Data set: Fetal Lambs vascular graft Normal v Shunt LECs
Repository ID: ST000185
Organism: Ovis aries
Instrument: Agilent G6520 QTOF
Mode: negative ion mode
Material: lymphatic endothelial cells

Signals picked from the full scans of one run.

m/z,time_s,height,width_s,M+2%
194.885,417,1.7e3,20,-
235.181,417,1.0e3,9,-
1016.986,418,1.1e3,55,-
424.839,418,1.1e3,36,-
194.935,419,1.5e3,20,-
280.988,419,1.4e3,15,-
436.861,419,1.3e3,15,-
158.127,419,8.7e2,32,-
243.970,420,1.4e3,8,-
881.022,420,1.1e3,33,-
180.999,420,1.1e3,14,-
172.830,420,1.1e3,145,-
222.028,420,1.1e3,9,-
158.921,420,8.2e2,12,-
410.852,421,1.6e3,10,-
168.837,421,9.3e2,16,-
186.966,422,1.1e3,17,-
223.023,422,9.4e2,29,-
445.193,423,9.9e2,13,-
155.948,423,8.2e2,32,-
783.006,423,8.1e2,36,-
230.985,424,1.2e3,50,-
412.839,424,1.2e3,9,-
257.153,424,8.7e2,7,-
352.852,424,8.1e2,6,-
263.998,424,8.1e2,9,-
406.866,425,1.0e3,13,-
285.101,426,1.5e3,39,-
256.899,426,1.2e3,17,-
339.200,426,1.1e3,37,-
220.923,427,9.2e2,10,-
255.026,427,8.4e2,9,-
176.929,427,8.1e2,14,-
232.926,428,1.6e3,10,-
319.229,428,1.5e3,14,-
247.057,428,1.3e3,20,-
855.978,428,1.1e3,159,-
293.186,428,1.0e3,23,-
414.822,428,1.0e3,5,-
434.874,428,9.9e2,28,-
176.983,428,8.8e2,22,-
174.953,428,8.5e2,21,-
342.963,428,8.4e2,15,-
160.916,428,8.3e2,37,-
363.013,428,8.2e2,15,-
1008.036,429,1.0e3,7,-
161.002,429,9.1e2,58,-
280.236,430,1.5e3,99,-
286.973,430,1.0e3,13,-
185.150,430,1.0e3,14,-
180.995,430,9.9e2,7,-
295.227,431,1.1e3,54,-
440.854,431,1.1e3,25,-
269.246,431,9.0e2,18,-
174.958,431,8.2e2,6,-
276.947,432,1.6e3,97,-
98.952,432,1.1e3,82,-
165.003,432,1.1e3,28,-
235.180,432,1.1e3,101,-
780.027,432,9.8e2,187,-
247.055,433,1.3e3,8,-
156.952,433,1.1e3,52,-
498.880,433,8.2e2,36,-
412.836,435,1.3e3,10,-
406.863,435,9.6e2,26,-
208.935,435,8.1e2,50,-
408.864,436,1.6e3,21,-
171.102,436,1.4e3,16,-
138.019,436,1.1e3,137,-
220.925,436,9.5e2,6,-
394.845,436,8.7e2,41,-
176.984,437,9.5e2,31,-
252.903,438,1.5e3,69,-
177.039,438,1.0e3,16,-
1016.989,439,1.2e3,69,-
220.922,440,9.9e2,10,-
110.976,441,1.6e3,15,-
121.033,442,1.6e3,23,-
280.237,442,1.5e3,34,-
445.187,442,1.3e3,17,-
202.033,442,1.3e3,11,-
414.823,442,1.1e3,8,-
365.020,442,9.9e2,31,-
1006.024,442,9.0e2,100,-
396.845,442,8.6e2,13,-
410.854,443,1.6e3,57,-
218.926,443,1.5e3,56,-
280.940,443,1.2e3,10,-
173.959,443,9.7e2,16,-
278.944,444,1.6e3,98,-
280.989,444,1.3e3,7,-
342.961,444,8.9e2,36,-
496.881,444,8.7e2,7,-
138.942,444,8.5e2,39,-
297.149,444,8.2e2,15,-
490.940,444,8.2e2,17,-
323.008,445,1.4e3,23,-
249.975,445,1.3e3,66,-
361.009,445,1.1e3,48,-
339.199,446,1.1e3,22,-
